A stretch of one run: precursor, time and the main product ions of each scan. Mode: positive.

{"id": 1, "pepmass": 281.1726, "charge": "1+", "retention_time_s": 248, "peak_mz": [81.0712, 89.0612, 95.0871, 107.0867, 109.1025, 133.0667, 135.0819, 137.0980, 139.0765, 165.0887, 167.0694, 183.1029, 237.1994, 240.0713, 245.1554, 258.0819, 269.1048, 281.1766], "abundance": [83, 90, 89, 80, 94, 231, 106, 232, 78, 999, 104, 73, 120, 85, 73, 123, 77, 574]}

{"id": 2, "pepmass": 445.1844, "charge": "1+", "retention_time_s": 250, "peak_mz": [81.0347, 83.0505, 91.0555, 97.0664, 106.0792, 111.0455, 119.0858, 121.0667, 129.0560, 133.0649, 134.0694, 147.0442, 149.0612, 151.0771, 279.1267], "abundance": [43, 45, 30, 33, 101, 84, 775, 36, 100, 999, 46, 310, 51, 118, 34]}

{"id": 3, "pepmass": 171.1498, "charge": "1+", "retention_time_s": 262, "peak_mz": [81.0711, 83.0869, 88.9531, 89.0715, 95.0872, 97.0660, 97.1026, 107.0868, 111.0816, 122.0194, 125.0974, 125.9617, 130.0610, 130.9680, 148.9771, 149.9426, 150.0141, 171.1492], "abundance": [77, 231, 189, 742, 57, 35, 59, 59, 50, 145, 52, 36, 123, 83, 303, 90, 256, 999]}

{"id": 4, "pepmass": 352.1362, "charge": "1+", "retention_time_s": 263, "peak_mz": [81.0713, 90.9775, 102.0923, 123.0432, 123.0813, 123.1170, 124.0882, 148.0885, 183.0263, 184.0313, 184.1343, 202.1094, 223.1334, 230.1198, 230.1436, 305.1355, 306.1430, 352.1367], "abundance": [140, 31, 39, 57, 33, 417, 140, 140, 999, 73, 61, 75, 44, 59, 750, 637, 63, 493]}

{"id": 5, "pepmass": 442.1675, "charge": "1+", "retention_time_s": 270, "peak_mz": [81.0711, 102.0926, 123.0431, 123.1183, 132.8569, 137.0589, 156.1042, 241.0314, 242.0382, 255.0515, 273.0579, 274.0633, 281.6971, 363.1447, 395.1680, 396.1770, 410.1451, 442.1676], "abundance": [62, 44, 55, 76, 40, 47, 176, 849, 79, 60, 999, 62, 45, 81, 358, 52, 51, 608]}

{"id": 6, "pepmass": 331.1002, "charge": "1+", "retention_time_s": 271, "peak_mz": [79.0555, 81.0711, 91.9249, 105.0347, 105.0713, 123.1178, 124.0887, 133.0662, 149.0597, 150.0649, 151.0768, 156.9975, 161.0710, 165.1158, 197.0274, 198.0313, 207.1241, 269.1933], "abundance": [49, 38, 32, 106, 63, 76, 180, 32, 999, 37, 63, 45, 310, 116, 228, 34, 197, 41]}

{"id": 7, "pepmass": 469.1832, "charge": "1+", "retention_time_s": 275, "peak_mz": [94.9223, 133.0648, 134.0696, 147.1143, 169.1798, 171.1403, 220.2655, 242.0947, 319.1145, 320.1188, 369.2846, 469.1834], "abundance": [41, 998, 59, 40, 42, 403, 39, 46, 547, 61, 44, 999]}

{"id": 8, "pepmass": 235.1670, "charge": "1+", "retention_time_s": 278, "peak_mz": [95.0865, 99.9874, 105.0711, 117.9993, 121.1023, 123.0818, 133.0649, 135.0456, 151.0759, 151.1129, 163.0769, 177.1658, 179.1455, 188.9703, 206.9819, 209.1198, 213.9246, 235.1674], "abundance": [51, 173, 42, 140, 39, 68, 407, 90, 56, 33, 33, 63, 40, 36, 82, 65, 33, 999]}

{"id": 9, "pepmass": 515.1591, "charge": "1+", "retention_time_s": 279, "peak_mz": [98.9769, 143.0015, 161.0146, 185.0149, 225.0433, 226.0502, 243.0540, 265.0742, 267.0538, 277.0788, 281.0741, 293.0695, 323.0859, 341.1117, 395.1185, 469.1534, 487.1634, 515.1585], "abundance": [101, 254, 121, 129, 999, 106, 713, 198, 226, 99, 115, 235, 112, 100, 263, 222, 245, 269]}

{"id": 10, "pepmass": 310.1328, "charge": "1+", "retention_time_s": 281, "peak_mz": [99.0449, 107.0867, 109.0659, 109.1024, 123.0817, 125.0973, 208.1357, 209.1172, 230.1416, 237.1158, 243.1302, 254.1429, 263.1284, 269.1104, 287.1165, 288.1250, 305.1321, 310.1367], "abundance": [54, 63, 49, 77, 151, 55, 63, 368, 48, 318, 184, 162, 55, 215, 999, 173, 59, 49]}

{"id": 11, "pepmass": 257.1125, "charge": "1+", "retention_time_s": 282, "peak_mz": [81.0713, 95.0864, 107.0865, 109.1023, 110.1434, 121.1027, 133.0667, 135.1180, 141.0923, 144.0673, 151.1496, 197.1559, 223.1711, 227.1138, 236.1185, 240.2709, 241.2290, 257.1127], "abundance": [81, 62, 22, 28, 19, 23, 79, 23, 36, 95, 22, 32, 22, 40, 29, 26, 20, 999]}

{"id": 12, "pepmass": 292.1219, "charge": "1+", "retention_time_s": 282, "peak_mz": [111.0455, 123.0817, 123.1180, 153.0558, 181.0498, 209.1170, 219.1039, 237.1124, 243.1272, 244.1320, 261.1371, 269.1059, 275.1684, 287.1166, 288.1246], "abundance": [34, 44, 30, 35, 209, 169, 34, 431, 330, 45, 158, 170, 42, 999, 192]}

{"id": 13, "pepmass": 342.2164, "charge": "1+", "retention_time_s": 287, "peak_mz": [79.0550, 81.0711, 95.0508, 105.0339, 109.1024, 113.0608, 115.0778, 125.0973, 131.9857, 149.1344, 163.0753, 164.0803, 189.9579, 207.9676, 239.1681, 240.2345, 325.2604, 342.2149], "abundance": [34, 49, 58, 559, 77, 43, 40, 44, 35, 50, 722, 65, 53, 47, 84, 69, 56, 999]}

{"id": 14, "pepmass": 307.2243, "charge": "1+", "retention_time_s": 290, "peak_mz": [81.0710, 91.9228, 95.0866, 97.0656, 99.0816, 109.1023, 121.1025, 145.1029, 163.1140, 167.9402, 217.9811, 245.0728, 249.1583, 249.1824, 250.1894, 258.7736, 263.0846, 291.1634], "abundance": [46, 43, 69, 41, 59, 60, 46, 48, 72, 37, 43, 55, 79, 999, 79, 39, 56, 53]}

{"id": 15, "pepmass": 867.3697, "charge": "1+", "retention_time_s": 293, "peak_mz": [437.1935, 438.1961, 453.1671, 454.1704, 455.1680], "abundance": [160, 50, 999, 273, 71]}

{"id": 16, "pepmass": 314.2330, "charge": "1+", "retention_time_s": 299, "peak_mz": [81.0711, 95.0870, 105.0339, 109.1020, 149.0597, 150.0633], "abundance": [38, 43, 168, 32, 999, 81]}

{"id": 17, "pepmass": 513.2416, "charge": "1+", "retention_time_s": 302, "peak_mz": [101.0713, 119.0865, 123.1185, 197.0450, 241.0685, 263.1291, 279.1238, 297.1306, 298.1384, 344.1378, 363.1840, 364.1843, 410.1827, 419.2398, 420.2511, 466.2420, 467.2444, 513.2410], "abundance": [399, 49, 141, 197, 441, 46, 56, 999, 165, 172, 195, 46, 102, 716, 156, 828, 280, 947]}

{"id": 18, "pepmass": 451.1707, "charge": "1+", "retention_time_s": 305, "peak_mz": [93.1308, 95.0871, 129.8348, 213.0879, 301.1089, 396.8157, 417.0355, 448.0883], "abundance": [727, 667, 678, 742, 999, 746, 698, 767]}

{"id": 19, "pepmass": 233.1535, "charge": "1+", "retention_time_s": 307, "peak_mz": [88.0226, 95.0869, 131.0869, 187.1513, 188.1548, 215.1244, 215.1467, 216.1501], "abundance": [34, 33, 49, 273, 65, 78, 999, 201]}

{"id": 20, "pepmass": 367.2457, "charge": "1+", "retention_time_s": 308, "peak_mz": [86.0977, 95.0864, 109.1023, 121.1026, 165.1293, 171.1403, 199.1710, 287.2048, 321.2064, 321.2398, 322.2434, 327.1985, 367.2457], "abundance": [110, 63, 31, 25, 23, 88, 32, 33, 50, 687, 184, 89, 999]}

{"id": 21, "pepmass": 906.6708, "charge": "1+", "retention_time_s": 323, "peak_mz": [87.0451, 89.0611, 97.0659, 99.0818, 101.0972, 101.9330, 115.0769, 117.0913, 159.1399, 170.8405, 175.1330, 233.1781, 447.3532, 448.6833, 481.9046], "abundance": [121, 43, 37, 137, 60, 33, 308, 999, 32, 33, 384, 176, 51, 36, 36]}

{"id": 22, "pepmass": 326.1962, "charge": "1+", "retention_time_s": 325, "peak_mz": [95.0164, 109.1015, 153.0033, 155.0190, 171.0139, 172.0137, 173.0097, 195.1379, 219.0867, 221.1023, 237.0972, 238.0983, 239.0939, 255.1588, 285.1689, 303.1804, 304.1821, 305.1795], "abundance": [31, 30, 161, 172, 999, 128, 53, 116, 71, 131, 548, 119, 32, 113, 47, 530, 181, 49]}

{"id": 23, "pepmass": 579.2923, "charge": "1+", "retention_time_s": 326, "peak_mz": [133.0665, 301.1407, 302.1437], "abundance": [117, 999, 212]}

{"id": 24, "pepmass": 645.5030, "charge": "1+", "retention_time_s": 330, "peak_mz": [89.0602, 90.9772, 133.0858, 299.1949, 343.2217, 344.2314, 345.1714, 345.2018, 345.2373, 346.2405], "abundance": [105, 51, 74, 96, 85, 82, 32, 105, 999, 223]}

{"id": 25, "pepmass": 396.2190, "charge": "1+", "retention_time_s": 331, "peak_mz": [95.0870, 109.1025, 119.0869, 121.0666, 123.1176, 133.0663, 189.0079, 309.1553, 327.1678, 333.1552, 335.1661, 336.1745, 337.1822, 338.1853, 353.1820, 355.1925, 356.1961, 373.1975], "abundance": [74, 68, 58, 73, 55, 90, 67, 88, 84, 70, 314, 58, 999, 317, 58, 792, 227, 121]}

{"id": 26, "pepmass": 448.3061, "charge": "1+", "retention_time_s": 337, "peak_mz": [145.0647, 145.0877, 146.0681, 201.1273, 202.1306, 203.1441, 257.1893, 273.1481, 274.1517, 283.1320, 301.1431, 302.1472, 319.1536, 320.1568, 329.2112, 357.2046, 375.2163, 376.2198], "abundance": [338, 46, 44, 999, 142, 59, 149, 199, 52, 91, 217, 49, 586, 152, 98, 48, 604, 207]}

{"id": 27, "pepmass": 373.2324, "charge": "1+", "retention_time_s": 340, "peak_mz": [90.9760, 95.0849, 201.1260, 327.2268, 328.2303, 329.2441, 373.2323], "abundance": [521, 35, 33, 999, 252, 52, 231]}

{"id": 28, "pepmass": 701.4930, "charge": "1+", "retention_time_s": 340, "peak_mz": [90.9772, 327.2268, 328.2300, 351.2493, 373.2323, 374.2357], "abundance": [463, 999, 235, 38, 955, 223]}

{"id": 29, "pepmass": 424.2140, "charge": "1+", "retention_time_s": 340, "peak_mz": [89.0611, 95.0869, 109.1017, 149.0253, 333.1570, 335.1665, 336.1766, 337.1821, 338.1852, 339.1916, 353.1776, 355.1928, 356.1962, 357.2052, 378.2152], "abundance": [36, 33, 44, 47, 67, 379, 72, 999, 255, 46, 84, 832, 239, 34, 38]}

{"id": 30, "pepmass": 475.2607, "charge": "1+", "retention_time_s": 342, "peak_mz": [133.0664, 197.1556, 271.0522, 289.0319, 289.0620, 290.0659, 307.0724, 313.2786, 345.1247, 346.1280, 363.1356, 364.1385, 401.1871, 402.1905, 419.1460, 419.1979, 420.2010, 421.2104], "abundance": [47, 50, 69, 50, 923, 205, 202, 38, 718, 198, 457, 115, 419, 122, 44, 999, 325, 43]}

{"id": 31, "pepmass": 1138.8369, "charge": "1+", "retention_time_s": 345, "peak_mz": [81.0711, 87.0451, 95.0172, 97.0662, 99.0819, 101.0974, 115.0757, 117.0927, 147.0486, 157.1239, 159.1408, 175.1331, 225.0452, 233.1777, 289.0149, 427.8103, 447.3520, 1105.7820], "abundance": [54, 117, 65, 53, 167, 71, 409, 999, 75, 59, 47, 389, 46, 46, 37, 42, 141, 41]}

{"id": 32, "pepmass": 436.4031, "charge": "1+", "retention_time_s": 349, "peak_mz": [83.0867, 85.1028, 87.0450, 89.0602, 95.0866, 97.1022, 109.1024, 111.0820, 123.1180, 133.0875, 149.0253, 173.0137, 187.1500, 195.1247, 223.7781, 331.1834, 333.1850, 436.3987], "abundance": [120, 173, 104, 999, 194, 155, 198, 474, 118, 367, 506, 104, 115, 188, 129, 375, 104, 125]}

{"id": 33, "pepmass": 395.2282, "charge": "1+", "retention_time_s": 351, "peak_mz": [81.0715, 95.0873, 97.1030, 109.1029, 116.9739, 158.9977, 173.0134, 174.9926, 177.0083, 189.0086, 229.1629, 303.2343, 330.1851, 331.1781, 332.1866, 349.1948, 349.2415, 379.2697], "abundance": [364, 380, 285, 404, 314, 299, 470, 518, 346, 738, 392, 303, 271, 999, 292, 661, 959, 442]}

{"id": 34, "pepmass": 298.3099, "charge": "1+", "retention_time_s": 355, "peak_mz": [81.0715, 83.0868, 85.1023, 87.0454, 88.0767, 89.0610, 95.0872, 97.1027, 109.1029, 111.1181, 121.1023, 135.1199, 149.1343, 163.0999, 175.1001, 245.2297, 256.2681, 257.2708], "abundance": [392, 219, 103, 138, 101, 169, 512, 359, 362, 112, 109, 116, 103, 110, 105, 109, 999, 484]}

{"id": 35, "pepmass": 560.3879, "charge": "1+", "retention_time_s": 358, "peak_mz": [85.0770, 167.2121, 183.9797, 210.9965, 290.3235, 291.0824, 347.1416, 348.1474, 403.2028, 404.2132, 455.3747, 459.2675, 460.2778, 515.3257, 516.3436, 517.3472, 529.3219], "abundance": [110, 55, 49, 55, 57, 308, 397, 112, 999, 277, 69, 591, 236, 438, 241, 118, 66]}

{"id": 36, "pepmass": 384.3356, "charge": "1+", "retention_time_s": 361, "peak_mz": [81.0712, 83.0868, 85.1025, 92.0532, 93.0710, 95.0870, 97.1026, 100.0769, 109.1025, 111.1181, 112.0880, 114.0929, 121.1025, 135.1179, 303.3074, 321.3185, 338.3409, 339.3505], "abundance": [332, 377, 137, 506, 91, 372, 480, 92, 299, 139, 114, 95, 130, 116, 157, 156, 999, 467]}

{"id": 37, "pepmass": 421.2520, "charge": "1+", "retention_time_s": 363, "peak_mz": [149.0250, 171.1403, 172.1440, 173.0131, 174.9902, 189.0053, 335.1660, 337.1815, 338.1916, 339.1973, 355.1920, 356.2021, 357.2086, 358.2106, 359.2088, 375.2181, 376.2235, 377.2224], "abundance": [66, 251, 90, 98, 121, 135, 201, 183, 79, 165, 207, 82, 999, 277, 262, 418, 158, 153]}

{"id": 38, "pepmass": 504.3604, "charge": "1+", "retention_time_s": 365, "peak_mz": [109.1022, 235.0524, 236.0571, 291.1141, 292.1223, 347.1379, 347.1766, 348.1794, 403.2421, 404.2030, 404.2507, 447.3529, 459.3109, 460.3127, 504.3651], "abundance": [31, 275, 48, 641, 123, 82, 999, 290, 413, 30, 161, 31, 156, 52, 50]}

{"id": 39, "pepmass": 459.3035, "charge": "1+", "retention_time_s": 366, "peak_mz": [119.0874, 120.0902, 135.0825, 192.9243, 235.0306, 235.0560, 236.0590, 291.0839, 291.1198, 292.1234, 347.1385, 347.1768, 348.1802, 403.2051, 403.2450, 415.2186], "abundance": [787, 48, 184, 127, 32, 498, 86, 95, 668, 125, 64, 999, 269, 41, 191, 51]}

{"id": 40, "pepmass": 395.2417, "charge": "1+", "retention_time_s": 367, "peak_mz": [84.9386, 85.0774, 110.0724, 115.1515, 174.9924, 236.1602, 303.2336, 331.1834, 335.1169, 349.2336, 350.2430, 372.3924, 387.4235, 395.2405], "abundance": [35, 46, 132, 35, 49, 42, 77, 52, 42, 376, 75, 43, 42, 999]}

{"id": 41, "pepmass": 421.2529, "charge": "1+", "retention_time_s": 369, "peak_mz": [85.0770, 89.0611, 171.1404, 173.0120, 174.9923, 177.0078, 189.0067, 335.1710, 337.1871, 338.1921, 339.1998, 355.1998, 357.2090, 358.2179, 359.2157, 375.2188, 376.2294, 377.2233], "abundance": [61, 59, 222, 54, 81, 82, 127, 152, 199, 54, 100, 249, 999, 215, 224, 442, 84, 130]}

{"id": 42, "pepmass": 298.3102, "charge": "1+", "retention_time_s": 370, "peak_mz": [83.0864, 89.0607, 95.0614, 95.0866, 97.1023, 109.1024, 110.0723, 111.1181, 112.0875, 123.1180, 124.0880, 136.0877, 149.0836, 163.0987, 175.0992, 247.7184, 257.1567, 263.2390], "abundance": [797, 590, 584, 999, 785, 761, 707, 475, 484, 535, 557, 721, 484, 498, 571, 464, 525, 557]}

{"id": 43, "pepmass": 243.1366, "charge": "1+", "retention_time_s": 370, "peak_mz": [95.0618, 110.0728, 120.0567, 134.0728, 136.0889, 161.0821, 162.1039, 163.0997, 163.1499, 175.1006, 179.0952, 180.1750, 201.1156, 202.1087, 220.1191, 226.1798, 233.9029, 243.1355], "abundance": [139, 181, 102, 131, 153, 803, 101, 117, 132, 116, 204, 217, 109, 999, 401, 411, 125, 543]}

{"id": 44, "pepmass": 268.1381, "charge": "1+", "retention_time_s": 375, "peak_mz": [81.0710, 89.0610, 95.0869, 98.9846, 99.0454, 110.0722, 133.0875, 147.0676, 161.0837, 186.0784, 187.1007, 195.1230, 200.0953, 213.1297, 223.1205, 227.1081, 229.1206, 268.1352], "abundance": [125, 302, 260, 999, 100, 138, 334, 108, 124, 94, 103, 574, 122, 105, 225, 280, 92, 334]}

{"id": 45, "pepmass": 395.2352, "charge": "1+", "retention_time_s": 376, "peak_mz": [85.0770, 91.1066, 95.0867, 97.0772, 136.0888, 174.9927, 189.0077, 331.1808, 349.2021, 349.2412, 395.2407], "abundance": [221, 55, 92, 62, 55, 87, 103, 66, 100, 412, 999]}

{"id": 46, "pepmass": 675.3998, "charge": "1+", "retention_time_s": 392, "peak_mz": [98.9847, 146.9334, 226.8997, 228.8990], "abundance": [236, 152, 999, 41]}

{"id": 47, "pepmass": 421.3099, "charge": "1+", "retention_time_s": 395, "peak_mz": [89.0607, 171.1396, 309.1848, 310.1920, 357.2115, 365.2475, 366.2503, 421.3098], "abundance": [6, 5, 61, 7, 6, 158, 63, 999]}

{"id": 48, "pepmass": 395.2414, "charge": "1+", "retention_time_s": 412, "peak_mz": [85.0771, 87.0928, 89.0139, 110.0725, 206.1199, 216.2501, 303.2329, 304.2379, 331.1854, 349.1968, 349.2344, 350.2437, 379.2669, 395.2402], "abundance": [27, 25, 24, 39, 32, 23, 57, 34, 38, 54, 343, 98, 42, 999]}

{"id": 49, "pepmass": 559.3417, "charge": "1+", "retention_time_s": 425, "peak_mz": [95.0507, 127.0228, 128.9247, 149.0980, 188.9798, 204.9544, 222.9646, 223.9707, 224.9631, 261.0208, 279.0270, 280.0303, 281.0277, 335.0894, 336.0970], "abundance": [52, 56, 87, 68, 60, 109, 761, 50, 34, 42, 999, 134, 73, 177, 45]}

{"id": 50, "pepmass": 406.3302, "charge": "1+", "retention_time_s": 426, "peak_mz": [80.8905, 85.0772, 89.0609, 360.3235, 361.3322, 406.3279], "abundance": [53, 55, 69, 856, 130, 999]}

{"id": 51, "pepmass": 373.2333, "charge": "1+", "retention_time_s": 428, "peak_mz": [90.9772, 91.9238, 149.1360, 327.2269, 328.2357, 373.2388], "abundance": [590, 42, 46, 999, 298, 94]}

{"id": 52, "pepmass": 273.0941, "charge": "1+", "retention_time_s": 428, "peak_mz": [83.0616, 110.0723, 124.0882, 136.0881, 137.0833, 146.9990, 149.0834, 150.1026, 163.1004, 174.0105, 190.1113, 203.1443, 229.1235, 230.1428, 231.1409, 232.0726, 233.0777, 273.0939], "abundance": [36, 76, 43, 31, 27, 29, 43, 130, 36, 39, 34, 28, 28, 39, 31, 109, 29, 999]}

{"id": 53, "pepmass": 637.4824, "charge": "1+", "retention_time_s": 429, "peak_mz": [85.0770, 177.1285, 191.1089, 233.1896, 234.1964, 293.1581, 295.1740, 349.2214, 350.2213, 395.2251, 405.3054, 433.2796, 451.2910, 563.4086, 564.4222, 581.4311, 619.4727, 620.4737], "abundance": [75, 158, 111, 823, 89, 77, 297, 268, 71, 71, 105, 103, 124, 400, 115, 101, 999, 620]}

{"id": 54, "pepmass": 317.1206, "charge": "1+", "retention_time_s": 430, "peak_mz": [80.9492, 82.9462, 109.0771, 110.0726, 124.0892, 149.0614, 163.0992, 176.1217, 293.7793, 317.1205], "abundance": [175, 55, 26, 45, 27, 30, 32, 29, 29, 999]}

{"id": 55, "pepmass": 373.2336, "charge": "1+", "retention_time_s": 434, "peak_mz": [85.0770, 90.9772, 112.0884, 283.8997, 327.1929, 327.2271, 328.2302, 373.2373], "abundance": [36, 706, 58, 47, 77, 999, 294, 291]}

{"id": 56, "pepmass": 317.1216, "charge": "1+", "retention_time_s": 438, "peak_mz": [80.9484, 82.9462, 90.9782, 93.8703, 113.0607, 149.0611, 215.8573, 233.0789, 238.9524, 317.1203], "abundance": [225, 108, 97, 20, 28, 24, 24, 23, 23, 999]}

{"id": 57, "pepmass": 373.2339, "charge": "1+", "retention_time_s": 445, "peak_mz": [90.9771, 327.1927, 327.2267, 328.2299, 329.2491, 373.2357], "abundance": [700, 51, 999, 232, 31, 258]}

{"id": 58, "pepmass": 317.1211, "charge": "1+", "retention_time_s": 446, "peak_mz": [80.9484, 82.9462, 90.9780, 110.0725, 139.0988, 151.0988, 158.9657, 204.0657, 243.8002, 264.1831, 271.8749, 317.1206], "abundance": [248, 103, 81, 22, 18, 18, 17, 17, 14, 16, 20, 999]}

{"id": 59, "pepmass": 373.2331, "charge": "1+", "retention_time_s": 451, "peak_mz": [90.9771, 112.0885, 193.2457, 327.1929, 327.2269, 328.2298, 373.2362], "abundance": [715, 35, 33, 67, 999, 340, 275]}

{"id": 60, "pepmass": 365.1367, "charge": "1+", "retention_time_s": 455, "peak_mz": [81.0716, 90.9779, 91.9261, 118.8580, 149.9459, 163.0009, 184.8910, 240.2109, 303.2380, 305.7196, 331.1957, 348.3597, 365.1350], "abundance": [41, 62, 65, 39, 38, 56, 91, 43, 61, 58, 50, 45, 999]}

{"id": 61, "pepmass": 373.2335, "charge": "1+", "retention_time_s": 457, "peak_mz": [90.9772, 326.2190, 327.1924, 327.2269, 328.2302, 373.2374], "abundance": [559, 34, 68, 999, 210, 210]}

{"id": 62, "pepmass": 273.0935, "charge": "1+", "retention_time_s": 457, "peak_mz": [85.0773, 109.0772, 110.0728, 112.0886, 122.0722, 124.0880, 135.0684, 136.0882, 148.0887, 150.1046, 165.0095, 174.0107, 189.1154, 191.1308, 230.1431, 233.0785, 257.1553, 273.0941], "abundance": [27, 33, 67, 61, 37, 30, 27, 24, 27, 91, 36, 67, 36, 25, 29, 35, 25, 999]}

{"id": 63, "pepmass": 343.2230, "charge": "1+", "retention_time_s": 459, "peak_mz": [85.0772, 90.9780, 93.0512, 105.0339, 107.9683, 163.0777, 274.9608, 299.2008, 343.2221], "abundance": [40, 198, 45, 386, 256, 615, 51, 228, 999]}

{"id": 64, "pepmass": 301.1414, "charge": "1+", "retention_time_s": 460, "peak_mz": [80.9488, 97.0771, 110.0724, 111.0925, 112.0880, 123.1183, 124.0881, 125.8779, 148.0876, 149.0836, 150.1048, 163.0994, 165.9619, 240.1938, 301.1407], "abundance": [63, 81, 99, 57, 99, 49, 72, 59, 49, 74, 48, 53, 47, 47, 999]}

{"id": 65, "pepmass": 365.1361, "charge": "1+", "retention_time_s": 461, "peak_mz": [90.9777, 91.9238, 141.8825, 143.0391, 162.9998, 184.8902, 205.1240, 221.7583, 232.0828, 236.9844, 289.3134, 325.1805, 365.1354], "abundance": [58, 27, 27, 30, 37, 49, 30, 27, 27, 26, 27, 35, 999]}

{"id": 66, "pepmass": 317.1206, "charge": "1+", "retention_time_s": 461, "peak_mz": [80.9484, 82.9462, 90.9780, 110.0726, 111.9080, 112.0884, 118.9011, 130.8711, 180.0654, 191.0278, 263.2053, 317.1205], "abundance": [297, 102, 84, 20, 14, 29, 18, 18, 21, 22, 18, 999]}

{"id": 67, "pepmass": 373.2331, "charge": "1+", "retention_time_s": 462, "peak_mz": [80.9491, 90.9771, 327.2266, 328.2297, 373.2363], "abundance": [32, 822, 999, 262, 365]}

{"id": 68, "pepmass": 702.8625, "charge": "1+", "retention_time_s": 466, "peak_mz": [90.9771, 158.9640, 226.9514, 227.9546, 294.9384, 362.9259, 430.9135], "abundance": [384, 488, 999, 36, 71, 191, 59]}

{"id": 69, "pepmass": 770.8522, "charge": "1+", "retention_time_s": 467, "peak_mz": [80.9494, 90.9781, 91.9263, 158.9640, 226.9308, 226.9514, 294.9441, 296.8690, 362.9257, 430.9220], "abundance": [70, 408, 32, 480, 47, 999, 68, 59, 194, 99]}

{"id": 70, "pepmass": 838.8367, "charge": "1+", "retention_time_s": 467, "peak_mz": [80.9489, 90.9771, 133.8797, 152.1392, 158.9641, 216.9247, 226.9515, 294.9435, 296.8700, 362.9333, 430.9229, 520.0648, 804.9006], "abundance": [40, 421, 40, 38, 508, 39, 999, 80, 41, 222, 165, 42, 46]}

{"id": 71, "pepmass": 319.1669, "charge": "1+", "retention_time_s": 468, "peak_mz": [90.9780, 122.0927, 149.0728, 184.8889, 213.1153, 234.8641, 252.8795, 254.8478, 256.8477, 262.0634, 267.8859, 272.8600, 274.8272, 274.8544, 278.1440, 280.0733, 296.9134, 319.1662], "abundance": [30, 6, 29, 192, 8, 33, 28, 12, 38, 10, 7, 26, 11, 186, 27, 24, 7, 999]}

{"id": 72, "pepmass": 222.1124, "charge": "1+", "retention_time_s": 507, "peak_mz": [93.0710, 113.9654, 119.0495, 132.9600, 137.9660, 141.9589, 155.9747, 156.9826, 159.9484, 159.9716, 163.0401, 174.9956, 177.9565, 178.1253, 182.9622, 184.0757, 200.9724, 222.1160], "abundance": [53, 148, 333, 68, 200, 227, 999, 411, 145, 172, 89, 174, 632, 224, 82, 68, 895, 618]}

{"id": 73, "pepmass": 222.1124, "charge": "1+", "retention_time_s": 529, "peak_mz": [91.0558, 93.0710, 113.9641, 119.0494, 132.9603, 137.9664, 141.9607, 155.9748, 156.9824, 159.9715, 163.0406, 169.0509, 174.9957, 177.9564, 178.1253, 184.0746, 200.9755, 222.1159], "abundance": [172, 71, 295, 363, 87, 182, 197, 999, 421, 237, 88, 71, 270, 710, 365, 140, 810, 908]}

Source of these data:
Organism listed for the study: Bike
Acquired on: Q Exactive
Preparation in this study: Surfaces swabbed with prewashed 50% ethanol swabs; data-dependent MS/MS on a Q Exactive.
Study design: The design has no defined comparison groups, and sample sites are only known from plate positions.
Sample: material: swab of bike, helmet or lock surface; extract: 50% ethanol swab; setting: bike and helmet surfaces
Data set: Wide MS Course Human Habitat Group 1
MassIVE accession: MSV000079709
